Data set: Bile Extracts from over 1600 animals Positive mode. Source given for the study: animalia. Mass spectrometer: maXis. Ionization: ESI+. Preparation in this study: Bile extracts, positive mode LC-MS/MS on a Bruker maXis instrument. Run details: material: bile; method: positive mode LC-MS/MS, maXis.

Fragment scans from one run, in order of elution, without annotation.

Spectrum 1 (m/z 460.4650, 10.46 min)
460.4610[100] 458.4326[20] 458.4748[18] 180.1079[9] 120.0874[6] 457.3884[6] 132.1122[5]

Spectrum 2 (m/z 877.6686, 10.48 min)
877.6700[100] 226.9561[41] 158.9677[22] 216.9218[19] 336.9297[9] 270.9687[8] 609.5031[6] 469.3885[5] 336.8764[5] 382.9922[5] 811.2676[5] 200.9536[5] 657.5640[5] 643.5272[5] 336.1510[4] 875.6134[4] 430.9214[4] 184.0597[4] 247.0980[4]

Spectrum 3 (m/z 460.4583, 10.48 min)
460.4612[100] 458.4639[25] 158.9694[6] 167.9956[5] 432.3621[5] 416.4146[4] 275.9172[4] 458.3432[4] 158.9446[4] 458.3875[4]

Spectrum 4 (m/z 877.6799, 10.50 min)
877.6740[100] 226.9489[17] 216.9256[11] 200.9526[9] 158.9684[9] 336.9186[7] 218.9232[5] 243.9441[5] 674.6022[5] 843.7365[4] 874.6838[4] 200.9232[4] 227.9557[4] 469.3839[4] 599.5071[4] 137.0059[3] 404.9241[3] 149.9539[3] 317.1298[3]

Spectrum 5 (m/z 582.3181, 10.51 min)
169.9889[100] 582.3227[37] 213.9705[15] 176.0718[15] 226.9521[13] 211.0993[11] 579.4541[10] 212.1051[8] 579.5649[8] 579.5936[8] 580.6138[8] 107.0858[7] 158.0952[7] 539.4670[7] 174.9458[6] 256.2533[6] 580.4937[6] 170.9958[6] 244.1116[6] 171.9833[5] 245.0798[5] 560.4343[5]

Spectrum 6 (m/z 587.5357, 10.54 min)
226.9565[100] 544.4700[82] 540.4853[81] 298.3218[75] 585.5959[75] 585.4720[72] 542.4503[72] 453.2620[71] 584.5258[67] 315.2496[65] 567.5217[65] 585.5365[65] 107.9772[62] 545.4959[62] 585.4311[60] 484.4319[58] 517.3151[57] 541.5057[55] 542.5132[54] 585.3689[54] 584.5939[54] 543.4564[53]

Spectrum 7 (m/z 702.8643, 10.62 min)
226.9526[100] 184.0755[83] 158.9656[33] 362.9265[7] 430.9081[5] 294.9400[5] 227.9531[5] 658.5622[4] 700.5377[4]

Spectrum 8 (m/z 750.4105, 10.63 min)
709.3815[100] 711.3805[51] 710.3883[39] 712.3866[14] 226.9536[7] 750.4126[7] 709.2588[5] 616.5751[4] 747.5107[4] 617.5010[4] 216.9281[4] 693.3535[4] 747.6152[3] 748.5656[3] 713.3794[3]

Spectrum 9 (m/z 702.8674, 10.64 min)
226.9523[100] 184.0757[95] 158.9675[24] 362.9234[8] 294.9416[5] 227.9548[4] 185.0817[4] 631.5402[4] 658.5753[4]

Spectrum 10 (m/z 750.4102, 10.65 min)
709.3825[100] 711.3795[57] 710.3875[39] 712.3854[20] 226.9515[8] 711.2712[6] 748.6412[5] 750.4159[5] 710.2574[4] 216.9299[4] 695.3572[4] 693.3405[3] 713.3792[3]

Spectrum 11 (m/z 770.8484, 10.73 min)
226.9532[100] 158.9669[19] 362.9197[16] 430.9117[5] 294.9407[5] 227.9596[4] 634.5009[3] 768.5939[3] 147.1208[3]

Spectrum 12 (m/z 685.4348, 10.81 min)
685.4324[100] 619.5286[14] 682.5624[13] 617.5131[12] 226.9417[11] 683.5969[11] 683.5092[10] 403.3283[8] 638.5050[7] 200.9531[7] 402.2955[7] 616.5634[6] 216.9124[6] 164.9232[6] 593.5518[6] 615.5330[6] 617.4752[5] 302.1602[5] 135.0080[5] 639.5622[5] 681.6855[5] 261.0656[5]

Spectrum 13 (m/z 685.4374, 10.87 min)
685.4322[100] 619.5225[51] 620.5355[24] 226.9485[9] 683.5424[7] 616.5599[6] 123.1221[6] 619.4221[6] 621.5323[5] 301.2214[5] 641.5632[5] 216.9058[5] 683.6142[5] 174.9592[5] 617.4952[4] 682.6152[4] 617.5654[4] 211.0950[4] 329.2409[4] 407.1888[4] 344.9382[4] 575.4292[4]

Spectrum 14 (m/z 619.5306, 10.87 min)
540.0068[100] 617.5669[63] 558.0176[55] 616.5684[42] 572.5228[40] 455.9826[39] 226.9551[36] 169.9917[32] 289.9432[28] 617.4889[27] 280.9956[23] 572.5817[23] 124.0458[20] 213.9782[20] 539.8807[19] 393.9721[19] 269.8901[18] 617.6490[18] 309.9568[17] 135.0025[17] 367.0095[16] 415.9637[16]

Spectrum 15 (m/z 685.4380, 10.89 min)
685.4365[100] 619.5239[64] 226.9532[12] 682.5565[12] 619.4224[12] 620.5356[11] 200.9557[7] 227.9506[7] 620.4831[6] 683.5510[5] 621.4678[5] 474.9948[5] 572.1466[4] 210.0300[4] 216.9306[4] 618.9408[4] 500.8373[4] 165.1692[4] 504.4052[4] 641.5591[4] 301.2113[4]

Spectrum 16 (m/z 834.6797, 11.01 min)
226.9530[100] 430.9110[22] 362.9225[19] 834.6689[16] 158.9658[16] 294.9360[12] 184.0764[11] 498.8927[6] 217.0713[6] 430.8614[5] 200.9517[4] 218.9307[4] 396.2520[4] 422.8846[4] 566.8727[4] 165.0797[4] 653.6288[4] 423.9848[4] 135.0036[4] 789.2740[4] 153.0777[4] 832.6685[4]

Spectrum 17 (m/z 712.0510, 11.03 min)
645.5370[100] 646.5430[30] 226.9553[15] 645.4487[11] 709.5951[11] 709.5266[10] 336.9264[10] 647.5378[8] 270.9623[7] 218.9126[6] 226.9238[6] 294.9242[5] 176.0455[5] 227.9593[5] 681.5615[5] 369.2483[5] 426.9581[4] 710.5016[4] 575.4645[4] 645.1624[4] 258.1183[4] 191.0155[4]

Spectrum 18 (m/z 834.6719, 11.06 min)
226.9507[100] 430.9147[33] 362.9254[26] 294.9404[14] 336.9135[7] 363.9217[7] 765.1824[6] 158.9617[5] 360.2152[5] 310.3243[5] 159.9653[5] 327.0040[5] 697.5629[4] 146.9933[4] 637.4813[4] 299.1234[4] 428.3871[4] 701.1406[4] 832.6598[4]

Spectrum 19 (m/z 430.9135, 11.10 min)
158.9671[100] 226.9516[37] 142.9418[5] 159.9751[4] 429.2882[4] 152.0854[4]

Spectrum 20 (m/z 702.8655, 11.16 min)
226.9525[100] 184.0736[29] 158.9632[21] 227.9603[7] 294.9431[5] 362.9256[4] 430.9029[4]

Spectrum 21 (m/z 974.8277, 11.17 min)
226.9527[100] 430.9164[48] 362.9217[37] 294.9464[28] 498.9053[16] 158.9673[11] 431.9206[11] 834.6920[9] 566.8323[7] 566.8869[7] 634.8898[7] 362.8618[5] 292.9460[5] 227.9568[5] 216.9007[5] 447.8952[4] 725.5416[4] 310.8896[4] 489.9832[4] 427.9417[4] 564.9577[4] 294.8942[4]

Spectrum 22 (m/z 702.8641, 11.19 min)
226.9524[100] 184.0741[30] 158.9648[17] 362.9274[7] 294.9413[3]

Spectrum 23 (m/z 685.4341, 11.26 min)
685.4393[100] 619.5222[17] 226.9538[13] 95.0900[10] 200.9545[9] 683.5763[8] 176.0450[7] 344.1982[7] 606.5121[7] 636.5403[7] 158.9670[6] 279.9048[6] 263.0976[6] 656.5726[6] 657.5440[6] 682.4840[6] 619.4133[5]

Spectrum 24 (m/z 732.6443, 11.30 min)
732.6441[100] 226.9534[53] 158.9737[14] 729.6649[11] 730.5649[10] 662.5344[7] 729.5820[7] 661.5308[6] 686.6359[6] 362.9181[6] 684.4989[5] 341.9528[5] 326.8965[5] 147.0201[5] 200.1106[5] 729.7406[5] 688.4221[5] 192.1077[5] 294.9468[5] 729.4759[5] 111.1122[5] 329.2552[5]

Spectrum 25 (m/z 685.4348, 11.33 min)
685.4364[100] 226.9552[15] 135.0062[8] 683.5864[8] 158.9695[8] 683.6645[7] 283.2726[6] 226.8504[5] 344.0046[5] 175.9613[5] 234.1658[5] 267.0605[5] 343.1649[5] 619.5139[5] 621.6001[5]

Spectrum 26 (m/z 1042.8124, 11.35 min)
226.9521[100] 362.9277[57] 430.9116[38] 294.9338[20] 498.9074[18] 158.9698[14] 566.8508[11] 566.8833[10] 634.8805[8] 200.9639[7] 363.9439[6] 243.9461[6] 634.8494[6] 430.8408[5] 270.9612[5] 702.8898[5] 227.9660[4] 701.6316[4] 632.8543[4] 437.1866[4] 270.1407[4] 778.6127[4]

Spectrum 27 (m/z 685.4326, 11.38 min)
685.4360[100] 226.9485[21] 682.5864[11] 619.5480[9] 683.6494[9] 135.0038[8] 270.9720[7] 164.1237[6] 436.9523[6] 164.9234[6] 120.9919[6] 230.9963[6] 148.9997[6]

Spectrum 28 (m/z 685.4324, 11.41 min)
685.4300[100] 226.9530[9] 158.9710[8] 683.5665[7] 226.9316[6] 620.5374[6] 405.2819[5] 682.5890[5] 682.5338[5] 619.5065[5] 239.1539[5] 200.9467[4] 282.2763[4] 141.1082[4] 276.9476[4] 380.3378[4] 681.6336[4]

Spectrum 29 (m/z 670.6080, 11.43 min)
670.6019[100] 226.9499[30] 158.9655[21] 626.4830[9] 135.0082[9] 668.4486[8] 667.5610[7] 129.9942[7] 272.9745[6] 181.1089[6] 294.9449[5] 667.6393[5] 668.6226[5] 623.5532[5] 628.5851[5] 162.0626[5] 331.1387[4] 603.5492[4] 550.4945[4] 270.9761[4]

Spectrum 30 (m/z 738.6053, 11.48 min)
670.6135[100] 226.9519[37] 671.6097[33] 672.6268[16] 671.5185[11] 674.5960[10] 158.9620[9] 670.4246[5] 736.5608[5] 466.2385[5] 736.6537[5] 270.9761[5] 155.9746[5] 736.7131[4] 200.9532[4] 735.5417[4] 735.6201[4] 229.0496[3] 299.0658[3]

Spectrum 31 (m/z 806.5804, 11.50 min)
670.6081[100] 226.9515[38] 671.6093[34] 670.5267[18] 672.6232[16] 670.4805[11] 158.9752[11] 430.8982[7] 674.6355[7] 226.9095[7] 265.9609[6] 672.5719[6] 672.5305[6] 243.9423[6] 216.9180[6] 803.6927[5] 671.5150[5] 200.9624[5] 201.9994[5] 674.5504[5] 502.8825[5] 294.9188[5]

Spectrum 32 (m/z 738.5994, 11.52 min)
670.6051[100] 671.6119[44] 226.9474[22] 158.9617[13] 672.5768[11] 672.6172[10] 734.5980[5] 670.4310[5] 228.9538[5] 674.6265[5] 362.9246[4] 674.5924[4] 672.5353[4] 431.2769[4] 162.1235[3] 123.1209[3] 233.1622[3] 498.8920[3] 736.5930[3] 735.5032[3] 736.6317[3]

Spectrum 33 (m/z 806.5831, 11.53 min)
670.6107[100] 671.6221[50] 226.9529[41] 671.5913[35] 672.6187[13] 674.5956[11] 362.9275[11] 158.9682[9] 804.6075[9] 433.2754[9] 200.9547[8] 243.9409[6] 270.9865[6] 174.0164[5] 142.9381[5] 226.8993[5] 711.5071[5] 804.7168[5] 329.2346[5] 229.9423[5]

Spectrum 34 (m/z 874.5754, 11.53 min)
226.9503[100] 158.9665[75] 670.6166[16] 671.5815[11] 430.9234[9] 200.9540[8] 362.9096[8] 270.9555[7] 401.9153[7] 174.9560[7] 674.5960[7] 261.1049[7] 329.9764[6] 871.7172[6] 381.9554[6] 605.0151[6] 129.9970[6] 135.0099[6] 437.1916[6] 504.9108[6]

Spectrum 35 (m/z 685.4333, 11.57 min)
685.4308[100] 226.9519[12] 158.9640[8] 270.9755[6] 149.1378[5] 683.5433[5] 336.9316[4] 362.9273[4]

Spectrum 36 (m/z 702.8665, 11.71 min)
226.9530[100] 158.9670[31] 184.0734[16] 362.9233[8] 294.9410[7] 227.9566[5] 430.9098[4]

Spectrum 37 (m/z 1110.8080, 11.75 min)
226.9554[100] 430.9165[55] 362.9251[38] 566.8979[34] 498.9029[28] 634.8864[19] 158.9707[16] 430.8629[15] 294.9419[15] 432.9088[9] 770.8391[8] 567.8934[8] 702.8358[8] 294.8427[8] 474.9591[7] 702.8774[7] 265.9596[6] 971.9510[6] 472.8869[5] 729.0379[5] 837.6730[5] 667.4926[5]

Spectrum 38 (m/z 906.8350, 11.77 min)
226.9516[100] 362.9232[46] 430.9113[37] 294.9398[18] 158.9646[16] 498.8958[9] 226.8967[7] 227.9619[4] 431.9146[4] 566.9037[4] 362.8703[3] 634.8481[3]

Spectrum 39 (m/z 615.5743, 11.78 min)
615.5816[100] 226.9478[10] 613.5508[9] 270.7771[6] 582.5328[6] 573.5139[6] 303.9710[5] 613.6069[5] 612.5424[5] 265.3035[5] 135.0081[4] 158.9518[4] 572.5072[4]

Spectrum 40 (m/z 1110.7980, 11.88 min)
226.9525[100] 430.9157[86] 362.9247[64] 498.8882[38] 566.8947[29] 294.9366[22] 634.8864[16] 770.8631[13] 158.9613[12] 226.9202[11] 430.7990[10] 702.8256[8] 226.9015[8] 404.9148[7] 498.8300[7] 568.8668[7] 362.8416[6] 298.0089[6] 702.8804[6] 276.9488[6] 227.9168[6] 363.9258[6]

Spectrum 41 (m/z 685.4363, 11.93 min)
226.9463[100] 158.9632[62] 243.9401[60] 347.1897[54] 140.9763[54] 158.9444[51] 359.0495[51] 362.9251[43] 683.5463[41] 135.0034[40] 316.1911[36] 341.1459[36] 231.0996[35] 336.8886[34]

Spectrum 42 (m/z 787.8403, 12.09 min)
226.9510[100] 243.9414[32] 158.9612[27] 362.9178[19] 716.6307[16] 226.9120[16] 720.6439[14] 717.6042[12] 582.3271[12] 785.5588[11] 294.9439[10] 721.6564[10] 336.9277[10] 200.9532[10] 107.9708[9] 717.6731[9] 135.0051[8] 430.9049[8] 311.9308[7] 311.0182[7] 718.6292[7] 785.6713[7]

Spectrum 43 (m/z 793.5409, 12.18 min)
666.4863[100] 542.4868[96] 725.5474[66] 667.4813[44] 726.5651[31] 543.4904[31] 146.9834[25] 226.9501[15] 668.4917[9] 200.9550[7] 158.9645[7] 727.5571[6] 544.5005[6] 542.3855[5] 502.4803[5] 184.0679[4] 206.0582[4] 243.9357[4] 320.8619[4] 317.9043[4] 502.5117[3] 520.5071[3]

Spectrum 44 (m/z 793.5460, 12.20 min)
666.4805[100] 542.4921[96] 725.5587[62] 667.4866[43] 543.4923[29] 146.9843[23] 726.5627[18] 226.9549[9] 668.4894[9] 200.9501[7] 727.5532[6] 158.9644[5] 542.3729[4] 502.4916[4] 544.4949[4] 667.3849[4] 543.3724[3]

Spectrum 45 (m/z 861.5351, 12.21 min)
725.5544[100] 666.4832[91] 542.4896[76] 226.9519[42] 726.5571[38] 667.4915[36] 543.4878[21] 146.9841[19] 158.9687[19] 544.4999[12] 542.4111[11] 668.4936[11] 216.9242[10] 560.2684[9] 727.5618[9] 336.9260[8] 725.4008[7] 472.8969[7] 542.3665[7] 200.9483[7] 502.4890[6] 362.9271[6]

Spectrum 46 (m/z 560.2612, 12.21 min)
560.2599[100] 226.9539[19] 216.9242[13] 558.2509[9] 158.9678[8] 218.9173[6] 289.9077[5] 221.8934[2] 222.9097[2] 134.9970[2] 124.0477[2] 221.9250[2] 352.8848[2] 148.0028[2] 226.7403[1] 558.1648[1] 202.9852[1] 184.8783[1] 423.9413[1] 148.9226[1] 310.9120[1]

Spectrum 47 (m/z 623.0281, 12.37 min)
540.0057[100] 623.0319[95] 477.9862[38] 558.0182[28] 455.9835[22] 475.9912[20] 393.9761[18] 415.9753[17] 413.9745[15] 331.9528[13] 541.0055[13] 289.9420[11] 457.9865[10] 351.9556[9] 290.9301[8] 415.9263[8] 311.9538[7] 245.9351[7] 329.9610[6] 455.9309[6] 292.9091[6] 269.9390[6]

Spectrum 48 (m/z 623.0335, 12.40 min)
540.0079[100] 623.0346[76] 477.9867[39] 558.0150[31] 393.9719[27] 475.9938[20] 415.9666[18] 413.9823[16] 455.9783[15] 331.9541[13] 351.9609[10] 541.0066[9] 457.9831[9] 289.9467[8] 287.9536[7] 290.9330[7] 557.9556[6] 247.9361[6] 542.0117[6] 248.9689[6] 349.9685[6] 478.9767[6]

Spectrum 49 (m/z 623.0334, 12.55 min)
540.0060[100] 623.0345[94] 477.9864[40] 558.0200[36] 393.9720[31] 475.9947[23] 455.9868[21] 415.9747[19] 541.0065[16] 331.9539[15] 413.9792[13] 457.9848[8] 289.9400[8] 351.9519[7] 478.9925[6] 309.9520[6] 333.9550[6] 269.9398[6] 287.9494[6] 373.9595[6] 559.0214[5] 395.9617[5]

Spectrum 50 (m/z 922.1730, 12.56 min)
301.1399[100] 302.1404[12] 644.0078[4] 319.1546[4] 342.1543[4]

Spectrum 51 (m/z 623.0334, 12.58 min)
540.0072[100] 623.0325[90] 477.9875[47] 558.0194[36] 393.9716[23] 475.9937[23] 455.9897[23] 413.9717[18] 331.9568[15] 541.0105[14] 415.9727[12] 351.9614[8] 289.9434[8] 478.9883[7] 291.9368[7] 125.9936[6] 395.9745[6] 457.9833[6] 329.9623[5] 287.9455[5] 333.9485[5] 373.9655[5]

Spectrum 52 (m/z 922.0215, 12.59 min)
301.1410[100] 922.0204[32] 302.1442[16] 644.0134[8] 643.9489[4] 245.0874[3]

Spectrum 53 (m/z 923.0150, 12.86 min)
301.1390[100] 302.1429[25] 923.0198[11] 644.0112[7]

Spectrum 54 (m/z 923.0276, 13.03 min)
301.1377[100] 923.0338[14] 302.1513[12] 644.0253[6] 303.1434[5]

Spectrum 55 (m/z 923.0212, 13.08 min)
301.1416[100] 302.1481[24] 643.9920[9] 301.0417[6] 303.1449[6] 342.1823[4] 253.1815[3] 319.1568[3]

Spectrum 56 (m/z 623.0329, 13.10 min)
540.0043[100] 623.0317[93] 477.9869[42] 558.0172[34] 475.9926[26] 393.9711[25] 455.9850[23] 415.9724[16] 413.9738[15] 331.9545[14] 541.0080[10] 351.9574[8] 457.9864[8] 289.9442[8] 478.9830[7] 395.9679[6] 329.9626[5] 269.9354[5] 291.9379[5] 333.9480[5] 287.9422[4] 373.9620[4]

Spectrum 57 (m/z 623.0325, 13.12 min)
540.0049[100] 623.0315[92] 477.9872[38] 558.0176[35] 475.9930[28] 393.9712[24] 455.9869[21] 331.9539[16] 415.9751[15] 541.0103[14] 413.9758[13] 289.9409[9] 351.9582[8] 373.9650[7] 290.9262[7] 457.9810[6] 125.9931[5] 287.9509[5] 353.9572[5] 559.0239[4] 329.9581[4] 333.9534[4]

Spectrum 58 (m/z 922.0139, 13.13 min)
922.0192[100] 301.1382[92] 302.1506[14] 644.0099[10] 301.0729[7] 302.1226[7] 789.9937[6] 677.9774[4] 237.9449[4] 305.0769[3] 679.9958[3] 706.9788[3]

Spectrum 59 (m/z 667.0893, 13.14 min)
622.0285[100] 621.9485[19] 623.0221[15] 540.0139[14] 252.9662[5] 240.0291[5] 508.7794[5] 317.0108[5]

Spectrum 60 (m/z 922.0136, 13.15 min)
922.0106[100] 301.1382[66] 302.1450[14] 644.0150[8] 301.0650[3] 789.9348[3] 334.9688[3]

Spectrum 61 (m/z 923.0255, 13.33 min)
301.1427[100] 923.0273[31] 302.1158[19] 301.0826[11] 565.9870[9] 789.9764[9] 643.9932[8] 677.9764[8] 303.1394[8] 692.6529[6] 358.1930[6] 300.2558[6] 245.0716[6]

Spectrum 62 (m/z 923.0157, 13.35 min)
301.1404[100] 923.0223[39] 302.1442[17] 677.9954[9] 790.0003[6] 643.9494[6] 643.9930[4] 298.1523[4] 774.8231[4]

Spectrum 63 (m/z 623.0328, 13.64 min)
540.0065[100] 623.0331[85] 477.9894[33] 558.0177[31] 393.9727[25] 475.9919[21] 455.9881[21] 413.9769[18] 415.9714[13] 331.9540[12] 541.0095[11] 289.9460[8] 351.9617[8] 457.9802[6] 287.9490[6] 290.9265[5] 353.9528[5] 373.9644[5] 333.9475[5] 478.9803[5] 269.9392[5] 395.9648[5]

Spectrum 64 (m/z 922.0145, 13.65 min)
922.0149[100] 301.1391[45] 302.1504[12] 644.0157[4] 790.9926[3] 677.9934[3] 424.0529[3]

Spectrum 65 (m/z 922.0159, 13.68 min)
922.0170[100] 301.1389[47] 302.1530[9] 302.1213[7] 644.0336[4] 677.9493[3] 904.5886[3] 299.0854[3]
